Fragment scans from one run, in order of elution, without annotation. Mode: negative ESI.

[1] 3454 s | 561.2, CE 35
++++ [50-100%]	514.8	543.1
+++ [15-50%]	502.7	515.4	525.2	526.2	527.1	530.4	544.1	552.3

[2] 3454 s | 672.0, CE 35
++++ [50-100%]	653.5
+++ [15-50%]	518.1	625.8	671.6
++ [4-15%]	342.3	479.4	561.6	609.1	627.3	655.9

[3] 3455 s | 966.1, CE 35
++++ [50-100%]	806.1
+++ [15-50%]	897.6	907.5	947.6	948.3
++ [4-15%]	625.0	922.4

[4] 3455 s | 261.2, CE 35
++++ [50-100%]	243.2
+ [0-4%]	215.0	216.9	245.1

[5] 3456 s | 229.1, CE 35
++++ [50-100%]	185.2	211.1	213.1
+++ [15-50%]	169.1	183.1
++ [4-15%]	74.9	92.9	186.9	193.2	202.3

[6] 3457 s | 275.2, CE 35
++++ [50-100%]	257.2
+ [0-4%]	132.9	231.1	259.2

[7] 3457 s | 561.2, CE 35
++++ [50-100%]	502.9	515.0	518.0	542.7	553.0
+++ [15-50%]	447.3	524.3	525.0	543.7	551.5

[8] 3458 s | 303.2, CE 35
++++ [50-100%]	285.3
++ [4-15%]	267.2
+ [0-4%]	143.1	147.1	241.1	257.0	259.4	269.1	276.7	287.3

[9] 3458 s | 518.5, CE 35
++++ [50-100%]	472.5	473.7	500.0
+++ [15-50%]	433.6	451.4	479.9	482.2	501.0
++ [4-15%]	393.1	483.1

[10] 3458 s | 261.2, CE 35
++++ [50-100%]	243.1
+ [0-4%]	215.0	217.0	218.0	243.9	245.0

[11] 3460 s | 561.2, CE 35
++++ [50-100%]	514.6	515.4	517.9	542.2	543.1	552.1
+++ [15-50%]	431.5	447.2	516.7	526.9

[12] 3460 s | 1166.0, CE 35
++++ [50-100%]	1005.9
++ [4-15%]	1147.5

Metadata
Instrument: LTQ-FT (Thermo Fisher Scientific)
Sample: a blank or control run
Dataset: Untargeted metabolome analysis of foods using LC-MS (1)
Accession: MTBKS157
